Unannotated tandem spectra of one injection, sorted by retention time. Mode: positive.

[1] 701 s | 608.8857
135.0029 147
149.0467 86
158.9622 234
174.9491 64
197.9807 71
199.9767 77
200.9533 999
202.9568 86
205.0489 75
213.0102 71
221.0807 86
226.9542 212
230.9243 77
249.1468 71
265.9575 78
268.9286 64
282.0482 65
294.9376 74
299.0670 77
301.0688 78
303.0195 71
310.9276 71
336.9284 219
338.9426 64
356.0643 71
371.1044 78
378.9292 73
398.8875 65
406.9609 99
408.8863 65
415.0260 73
448.2928 89
465.0014 65
469.9929 70
538.8123 73
605.4128 64

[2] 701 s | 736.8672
158.9615 522
216.9250 252
226.9531 999
227.9497 162
243.9377 156
245.1203 211
246.1215 162
257.0844 152
265.9637 138
270.9920 135
294.9296 183
306.2047 135
360.3188 197
362.9248 263
363.9427 180
381.2870 214
404.9200 138
430.9203 394
431.9271 169
441.9442 180
464.8746 156
465.2203 142
472.9010 166
476.2871 159
492.8993 142
498.9015 190
515.9935 169
532.8766 283
566.8841 211
567.8819 187
570.8737 204
597.8514 156
634.9019 180
668.4115 138
702.8676 138
733.5234 135

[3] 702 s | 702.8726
90.9767 41
135.0076 24
136.0038 30
140.1452 25
149.0661 31
158.9648 114
174.2232 24
197.9973 31
200.9656 25
209.1442 29
212.9955 34
226.9525 999
227.9552 23
229.9634 26
276.9375 28
294.0072 30
294.9395 193
295.9532 25
301.2032 26
362.9261 306
363.9384 58
366.8989 24
383.8987 25
408.8940 31
427.8417 22
430.9163 130
434.9099 36
498.9060 54
513.0092 28
528.9622 22
530.8542 22
603.8463 29
657.5730 23
671.8317 25
680.1261 36
700.6816 22

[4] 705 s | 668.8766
107.9703 181
158.9640 410
226.9520 999
242.9355 127
244.1530 187
270.9797 163
294.9384 214
296.9470 130
311.3007 338
311.9260 142
326.9022 157
327.8967 115
353.9077 154
362.9275 359
377.1878 133
396.8840 127
398.9324 112
423.1061 160
430.9088 477
431.9359 136
432.9217 181
462.0036 127
472.9112 130
498.8980 232
502.8835 115
509.1779 157
530.0541 124
532.8804 163
534.8531 130
566.8976 169
570.8659 121
634.8961 260
635.0867 133
636.8583 112
638.8840 163
653.4738 133

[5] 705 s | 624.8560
129.9937 150
158.9747 232
159.9705 165
167.0363 171
181.0859 156
200.9553 287
216.9258 367
218.9190 137
226.9501 999
227.9587 217
228.9544 128
243.9416 131
264.9269 131
265.0921 134
265.9634 156
270.9863 122
271.9897 119
284.9106 235
285.9294 140
298.9300 153
306.8711 137
333.9608 208
336.9347 147
355.0768 147
367.2358 144
383.2025 165
404.9234 122
430.9157 128
472.9198 125
566.8929 122
578.8536 147
598.8195 153
621.4041 165
621.5082 144
622.5159 113
623.0423 131

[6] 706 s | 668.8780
140.9640 206
158.9624 579
203.0616 166
226.9510 999
227.9579 162
228.9552 229
252.9653 184
265.9658 203
307.1489 192
326.0781 159
362.9258 612
394.8907 206
395.9092 217
396.2879 177
396.8846 181
397.9139 151
398.2276 177
430.9088 217
431.9342 221
437.1873 155
464.9076 170
465.2124 177
484.0098 159
488.8468 159
498.9329 358
499.9448 206
501.8868 232
531.0209 181
539.3433 162
558.8169 173
566.9076 162
599.2776 177
634.8884 265
665.5584 181
666.4264 155
667.1099 188

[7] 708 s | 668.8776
135.0052 113
158.9680 130
197.9719 126
221.1138 89
226.9511 999
227.9576 107
258.9124 89
259.9061 85
270.9685 130
294.9399 91
311.9272 111
325.0185 83
336.9401 120
362.9298 294
380.9444 85
395.8994 111
403.3269 109
430.9146 174
431.9219 89
445.8765 83
451.9231 99
462.8729 128
464.8976 140
465.2166 83
467.2004 124
468.9873 91
493.3801 89
498.8990 178
500.9148 91
502.8736 174
532.1935 89
566.8958 193
605.4313 91
623.1584 95
638.8406 93
639.8541 140

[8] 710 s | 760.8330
90.9749 97
158.9657 206
200.9570 313
225.1094 119
226.9075 124
226.9545 999
264.1266 95
265.9650 202
270.9754 97
284.8963 91
285.9268 93
286.9457 109
296.9461 115
318.9055 93
330.0688 119
336.9284 142
352.9012 373
353.9208 124
354.8882 97
354.9182 109
362.9270 161
363.9232 157
404.9146 140
420.8875 208
421.9211 93
422.8780 208
430.9115 179
431.9146 93
441.8815 109
472.9060 171
475.9310 97
498.8882 109
541.8887 95
575.4333 103
594.3917 111
647.3659 99

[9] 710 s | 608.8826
135.0029 135
174.9384 108
200.9521 999
201.9485 94
203.0047 75
225.9429 78
226.9537 201
227.9607 94
244.9798 88
249.1841 73
250.1684 104
265.9678 163
268.9402 116
268.9642 84
270.8213 75
270.9743 142
282.0511 91
294.9384 76
310.9362 89
336.9308 336
378.9235 80
404.9249 76
405.1677 108
406.9764 81
416.8844 92
471.3263 72
490.8462 83
513.2614 96
515.8934 105
518.3326 81
534.8369 72
541.8370 78
575.8479 84
606.3868 80
606.5485 73
608.8870 72

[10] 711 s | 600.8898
90.9790 193
158.9635 351
200.9565 151
218.9205 197
226.9512 999
228.9473 122
229.0407 132
258.9094 171
259.9126 135
294.9387 290
297.1309 135
310.9377 135
328.8979 132
352.9259 151
362.9294 425
363.9351 122
379.9159 168
395.1198 180
412.8713 142
430.9141 351
434.8889 148
439.2742 122
463.3799 132
465.2196 142
466.2160 119
498.9042 142
500.9239 129
515.9250 190
532.2166 164
533.1353 116
533.1674 135
543.1071 148
566.9188 142
568.8965 132
597.6267 164
599.3210 255

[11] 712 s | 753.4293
158.9627 81
207.9600 57
216.9266 58
218.9264 56
226.9502 211
233.0732 79
242.9158 57
263.1310 53
294.9433 59
305.1882 68
329.2517 70
336.9286 54
344.8668 71
378.9072 81
395.8956 54
419.7460 83
432.9115 61
437.1995 57
462.8631 121
490.8815 65
499.0371 62
512.8558 65
598.7805 53
602.8342 58
685.4365 999
685.5916 53
686.4410 412
687.4397 101
687.8550 56
703.3652 56
703.4603 65
709.3751 106
710.3731 118
712.4463 59
713.3975 63
751.4517 54

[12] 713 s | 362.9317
90.9829 121
93.0750 132
109.0626 219
123.0810 155
124.9204 121
136.0853 83
147.1143 197
150.1276 132
158.8011 121
158.9656 999
159.0545 64
161.1345 216
177.1304 110
179.1466 719
212.0993 144
226.9545 182
230.0544 174
231.0607 159
232.0540 242
233.1923 136
234.1597 102
241.0712 151
242.0456 102
275.1591 87
297.1488 155
331.2597 159
332.2687 174
361.2643 159

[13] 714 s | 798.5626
121.0867 79
134.1006 93
135.0020 58
136.0876 55
136.1127 999
137.1151 118
158.9637 49
177.1145 66
186.0713 70
216.9262 61
226.9523 180
271.1233 64
278.9653 54
282.9516 58
292.7602 49
294.9422 78
362.9221 112
420.8812 49
431.9358 55
459.8919 54
498.9227 62
527.0013 52
540.8937 48
548.8981 53
556.8719 65
566.8965 71
618.5832 64
618.9396 82
626.5381 52
661.5610 58
665.5391 54
685.4160 135
685.4446 185
686.4379 73
686.5732 76
760.8552 65

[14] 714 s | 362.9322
90.9776 269
123.0790 125
136.0902 64
158.9657 999
159.0448 41
159.9673 97
179.1441 228
180.1498 92
226.9517 224
230.0636 169
232.0636 93
242.0647 84
307.2303 88
308.2358 72
331.2641 78
360.0103 47
361.1818 68
361.2159 56

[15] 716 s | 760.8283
97.0742 193
106.9570 143
135.0055 283
158.9680 299
200.9743 184
201.0533 149
216.9247 420
218.9298 152
226.9506 999
242.9163 162
270.9823 146
281.9414 255
284.9166 202
286.9122 215
310.9348 146
336.9352 146
352.8975 296
354.9049 146
362.9256 280
364.9807 174
365.3344 212
401.9422 152
404.9268 370
417.4015 146
420.8859 280
422.8820 249
430.9172 286
472.9087 171
473.8713 152
502.8823 252
558.5308 152
608.8704 149
691.4626 149
704.8823 171
706.8281 152
758.0195 202

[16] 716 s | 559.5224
129.9856 107
135.0055 100
158.9667 265
161.0132 100
162.9483 96
200.9536 262
208.9431 119
215.0251 150
216.9217 319
216.9466 96
217.9151 87
218.9282 173
219.9203 139
226.9522 655
227.9582 107
230.9335 103
243.1335 121
287.0774 121
288.9384 89
294.9366 80
300.9171 114
335.2269 91
350.2808 116
354.9056 94
357.1490 91
366.9147 91
371.1584 105
439.2418 98
487.3833 91
488.8475 135
489.2040 128
516.4913 144
527.8239 157
557.3791 84
557.4777 82
559.5153 999

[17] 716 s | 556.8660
90.9806 132
135.0125 141
141.0398 52
147.0008 101
150.9847 188
158.9665 455
201.9574 111
216.9221 738
218.9201 123
226.9529 999
228.9508 157
230.9312 169
231.9266 108
270.9922 166
287.9852 86
288.0831 117
294.9366 117
298.9112 261
311.2824 175
316.1857 178
326.8877 98
336.9161 151
339.1481 101
353.0986 184
362.9316 178
366.8994 120
367.2121 132
434.8898 98
436.8883 138
437.8872 101
487.4361 68
554.1934 138
554.3620 145
554.8823 138
554.9151 163

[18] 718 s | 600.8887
158.9676 327
160.9772 110
200.9553 152
216.9253 155
226.9516 999
234.0522 170
242.9278 125
249.1084 107
255.1185 113
270.9736 128
294.9355 125
326.8972 128
327.0484 134
328.8951 223
329.2418 155
336.9404 131
341.0700 110
362.9236 458
394.8937 122
400.8522 125
409.1265 128
430.9175 678
440.8642 119
447.9207 128
461.2482 181
467.2213 113
469.2411 149
486.9379 113
502.8778 113
514.8760 116
544.8979 172
553.0253 146
563.3790 158
566.8912 134
567.0932 110
598.5359 113

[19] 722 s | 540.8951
135.0022 433
148.0089 126
158.9613 249
162.9916 84
200.9525 999
202.9543 107
202.9940 115
226.9492 427
229.1136 97
237.1109 139
242.9378 147
243.1368 73
243.9505 100
265.1111 134
265.9576 244
266.8899 71
270.9766 244
281.1201 100
283.9066 47
298.9183 87
310.9491 102
336.9200 79
376.9128 123
380.6893 52
411.1597 157
499.3853 168
507.3106 189
538.3882 63
538.5868 89
539.2521 60
539.3353 139

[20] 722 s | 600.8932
158.9654 256
174.9389 134
176.9769 168
200.9539 160
209.0814 148
211.0920 180
218.9198 122
226.9506 999
227.9583 154
249.9709 238
263.1382 151
270.9825 192
276.9447 125
294.9423 386
326.9025 154
336.9222 163
337.9399 116
362.9349 285
379.9131 145
380.9301 125
396.1066 180
396.8793 119
399.0709 139
401.8907 177
427.1761 171
430.9167 502
465.2360 180
494.4078 136
498.9007 145
520.8928 134
562.8620 139
566.8935 212
570.8613 119
582.8577 151
597.5701 122
598.3925 195

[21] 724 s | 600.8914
106.9509 117
150.1324 198
158.9641 378
200.9559 141
212.9319 192
226.9536 999
242.9349 288
243.9379 141
260.9023 114
265.9574 123
294.9503 186
298.9112 114
299.1418 132
326.9066 249
328.1122 156
328.8954 150
335.2086 141
362.9328 456
363.9227 114
397.1011 141
430.9094 348
432.9123 132
434.8731 141
458.8680 117
467.2360 231
467.3306 207
488.8959 162
490.8384 117
498.8972 273
499.9054 123
530.3920 120
534.8425 168
535.0359 153
536.8419 201
597.4065 189
599.3564 147

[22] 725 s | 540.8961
90.9786 89
129.9896 172
135.0059 122
158.9630 297
200.9509 999
201.0389 93
201.9499 91
204.8550 40
217.9940 56
226.9554 156
242.9469 100
252.9684 102
265.9537 93
266.9803 91
269.1798 118
270.9823 77
298.9176 125
310.9150 135
323.0555 87
336.9228 58
348.1901 71
362.9147 66
380.8632 67
405.3201 93
410.2190 108
417.8726 71
513.8344 48
538.1976 69
539.2600 120
539.2924 42
539.3478 95

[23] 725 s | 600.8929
158.9651 281
175.9533 95
191.0665 130
200.9565 204
226.9527 999
227.9638 183
241.1387 130
243.9344 201
257.0746 180
259.9255 109
294.9463 272
326.8871 118
336.9338 130
337.1859 139
362.9292 556
363.9330 177
365.9693 98
394.8827 275
398.8434 106
430.9149 485
434.9009 115
447.9090 180
462.8876 145
474.7981 106
478.9093 115
485.7977 112
498.9014 186
502.8872 145
514.8815 148
520.9415 148
567.8909 100
570.8731 130
598.3813 109
598.5859 198
599.2288 112
599.3603 109

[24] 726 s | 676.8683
158.9841 160
200.9518 198
226.9539 170
227.9490 174
265.9601 293
270.9734 286
271.9724 188
278.1478 140
283.0283 208
283.1153 191
310.9135 150
332.9131 174
333.9452 184
336.9281 750
338.9279 140
347.1698 194
362.9145 153
404.9145 617
405.9177 167
406.9406 147
430.9134 167
434.8811 140
469.9321 266
471.9277 191
472.9026 999
473.9144 167
474.9470 222
494.9249 143
537.9303 147
538.8307 215
540.8854 273
542.9454 167
566.8816 153
607.3092 218
632.9799 150
660.8181 211

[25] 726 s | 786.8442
107.9679 170
158.9641 122
174.9540 122
216.9300 136
226.9519 999
239.9691 131
242.9250 220
243.9470 159
270.9759 145
284.9030 111
294.9412 211
310.9083 186
336.9180 117
348.2572 111
362.9322 200
374.9211 125
378.9179 504
379.9161 245
396.1772 145
404.9118 122
409.1679 136
430.9014 125
430.9279 161
431.9146 125
444.9742 106
446.9079 139
448.9233 139
469.9324 153
474.9546 173
599.1561 153
608.8306 178
634.8640 114
689.0516 111
713.8342 122
729.4986 159
784.7830 178

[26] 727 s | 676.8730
158.9694 234
200.9539 496
226.9528 999
265.9691 199
268.9696 238
269.9413 258
269.9969 164
270.9787 168
298.3469 187
308.1090 183
309.1964 207
327.0277 160
333.9488 160
336.9282 909
338.9315 156
339.2504 250
340.0133 156
362.9278 484
401.9373 215
404.9159 738
405.9258 168
416.9703 172
421.2155 226
472.8991 418
473.9099 390
474.9477 250
532.4836 191
545.0063 156
545.8755 176
552.8677 180
566.9069 281
607.0198 164
608.9042 176
629.5947 172
650.8695 183
674.4326 183

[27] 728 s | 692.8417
136.0090 115
158.9626 290
216.9225 386
217.9266 188
218.9216 183
226.9540 999
227.9520 232
239.9721 115
261.9092 159
265.9581 117
268.9547 149
270.9843 352
286.9044 159
286.9557 120
287.8836 130
294.9330 363
298.9247 172
299.9233 110
307.2154 125
331.2195 162
336.9273 232
338.0125 115
351.9138 154
352.9001 201
353.9290 162
404.9121 376
406.9559 115
418.9721 123
420.8823 167
474.9415 123
482.2079 146
489.8949 117
503.8998 125
547.0060 115
570.8557 138
682.8593 136

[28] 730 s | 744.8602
158.9641 420
197.0049 131
200.9545 701
226.9520 590
242.9295 137
265.9657 113
266.9641 104
268.9460 168
270.9788 285
272.9781 124
283.1493 113
291.1552 118
293.1316 118
294.9422 126
313.1956 111
336.9291 999
337.9168 141
338.9248 128
342.1640 128
362.9285 176
378.9052 111
401.9294 102
404.9170 411
406.9242 133
430.9167 174
435.2762 120
447.9142 109
476.9439 124
515.8767 120
540.8885 196
560.8336 100
596.8940 115
625.5425 107
650.8705 104
651.8652 118
702.8447 96

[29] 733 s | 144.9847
103.9566 556
104.9600 158
105.9535 134
121.9668 999
123.9647 212
131.9617 519
132.0651 118
132.1366 64
133.9536 150

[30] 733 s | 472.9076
123.0460 101
129.9893 92
135.0021 169
135.0591 134
137.0555 127
150.1329 94
158.9709 153
161.0036 183
197.9786 136
200.0647 71
200.9534 999
217.0353 106
219.0984 94
227.9559 103
231.1248 80
265.9614 61
267.1279 118
270.1386 89
271.1142 99
299.9039 101
311.1780 120
330.8949 113
353.8780 96
471.1214 113
471.3315 99

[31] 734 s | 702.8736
90.9749 22
151.0285 23
158.9657 84
175.9561 23
218.9207 21
226.9518 999
227.0724 33
227.9543 50
252.9844 22
294.9413 77
362.9281 232
363.9271 70
364.9384 39
384.3240 27
427.1218 24
430.9193 123
563.4797 22
631.5036 20

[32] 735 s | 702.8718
148.0039 49
158.9617 152
188.7931 45
226.9530 686
227.9582 45
249.1124 45
249.1611 97
250.1879 41
268.9419 53
294.9363 198
345.0671 50
362.9301 894
363.9294 66
364.9275 43
418.2192 48
430.9173 999
431.9236 150
432.9178 85
472.9014 59
476.8914 50
481.1775 46
498.9012 347
499.8965 98
533.9225 66
541.8984 50
556.8389 42
566.8869 124
567.9108 55
623.9005 41
634.8876 123
638.2941 45
639.8587 46
666.9875 44
700.3140 45
700.3824 56
700.6300 50

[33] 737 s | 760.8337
120.9858 154
129.9889 148
158.9643 211
201.9659 148
217.9327 160
218.9298 139
226.9499 999
227.9557 178
281.9447 175
286.9459 163
294.9391 148
298.9181 157
336.9357 226
353.0612 133
362.9282 371
364.2852 154
404.9082 142
420.8867 284
421.8983 130
422.8928 447
430.9149 250
441.1249 163
443.9257 136
444.8907 169
472.8970 247
492.1753 130
502.8742 130
508.8714 139
529.3567 154
530.8688 163
540.8933 217
610.2609 154
638.8472 130
683.8276 139
690.5157 187
706.8386 151

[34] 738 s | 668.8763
158.9657 236
200.9543 92
226.9509 999
227.9548 143
294.9407 117
311.2924 95
326.8980 175
336.9229 282
337.9319 112
338.9680 97
345.1405 100
362.9288 229
363.9406 95
394.8912 146
395.2190 136
396.8665 122
409.1717 105
411.2891 107
430.9149 408
431.9185 97
444.9403 114
474.9369 109
498.8932 126
502.8773 105
532.8967 109
534.3908 109
563.4794 136
566.8804 97
567.8957 105
570.8542 136
572.8625 100
573.8490 139
601.5598 134
634.8762 153
635.8920 117
666.3801 92

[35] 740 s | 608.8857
109.1040 92
129.9864 72
135.0013 175
137.0596 126
158.9675 118
174.9332 76
197.9774 113
200.9530 999
202.9595 85
202.9907 87
211.0973 83
226.9532 410
227.9518 100
230.9211 90
242.9221 170
242.9532 124
256.9757 74
263.1634 70
265.9674 148
270.9762 85
271.9853 98
294.9362 115
310.9237 100
336.9294 356
337.1494 81
352.8924 102
362.9375 66
363.1877 100
378.9106 111
404.9036 103
408.8900 103
429.1105 96
480.8668 103
538.8119 209
594.5417 72
606.4655 76

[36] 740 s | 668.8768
135.0053 153
151.1484 116
158.9626 473
200.9522 161
211.1002 100
226.9533 999
227.9578 338
244.9643 106
249.1560 103
257.9529 148
270.9780 124
275.1552 151
286.0393 151
294.9390 341
340.9017 103
356.9116 103
362.9255 629
363.9192 103
364.9307 153
394.8985 116
403.2194 111
404.1991 182
409.1516 122
411.2677 148
430.9152 240
462.1044 103
465.1340 124
466.8783 159
500.9108 114
501.8689 106
516.9203 108
581.3391 111
582.8755 111
600.4669 127
607.3627 124
651.6766 122

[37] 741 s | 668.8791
135.0034 105
158.9670 279
178.1040 140
179.0694 108
190.9213 110
216.9265 105
226.9525 999
227.9585 101
268.9717 117
273.1526 117
275.1296 157
294.9425 190
309.1691 143
321.1813 112
326.9025 157
327.2445 112
362.9384 194
363.9334 110
394.8863 119
401.9348 103
420.8870 115
430.9156 349
434.8946 108
447.9146 112
462.9062 152
464.9080 119
475.3331 122
486.0668 98
500.9123 115
524.8477 147
529.4582 129
537.4747 115
572.9404 119
605.8940 105
636.9030 138
666.5579 131

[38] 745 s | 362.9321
90.9754 238
97.1014 123
136.0454 118
145.1028 139
148.1125 131
156.9203 112
158.9623 999
159.9690 158
178.9781 107
193.0936 134
218.0438 43
226.8561 123
226.9478 174
228.0327 150
230.0609 308
232.0502 161
325.1476 115
347.1655 104
358.1492 88
361.1837 83
361.2745 112

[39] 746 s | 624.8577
107.9677 146
135.0005 118
140.9614 118
145.9647 134
158.9634 298
167.0688 127
200.9514 132
216.9259 234
217.9412 116
218.9263 102
226.9521 999
227.9576 225
230.9335 114
265.1038 107
279.9359 98
284.9112 102
336.9282 109
352.8958 280
354.8964 150
355.2137 152
357.1480 109
366.9061 114
404.9231 112
405.9169 100
406.9200 100
417.0142 137
454.3674 109
502.8809 100
540.0130 123
540.8967 125
554.3558 230
591.3716 187
597.8405 121
621.6539 98
622.3687 148
622.6169 105

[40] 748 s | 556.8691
135.0007 101
140.9569 145
156.9330 135
158.9635 999
200.9509 155
216.9222 523
218.9158 273
218.9384 165
221.2620 54
226.9482 577
226.9854 175
228.1382 155
237.1043 159
239.9628 98
246.9088 189
268.9416 118
279.1211 159
285.1044 105
298.9108 152
310.0017 145
315.1104 159
317.9359 159
321.2482 203
336.9266 321
362.9414 172
366.9028 142
370.1541 108
404.9237 111
413.2600 95
445.8141 108
483.2790 186
508.8438 111
511.1269 189
518.8724 81
554.8769 155
555.3570 155

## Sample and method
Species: Acropora yongei
Acquired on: maXis
Preparation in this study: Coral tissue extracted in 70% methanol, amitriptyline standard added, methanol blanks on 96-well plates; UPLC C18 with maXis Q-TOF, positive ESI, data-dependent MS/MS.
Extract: 70% methanol
Material: coral tissue extract
Method: C18 UPLC, positive ESI, maXis Q-TOF
Title: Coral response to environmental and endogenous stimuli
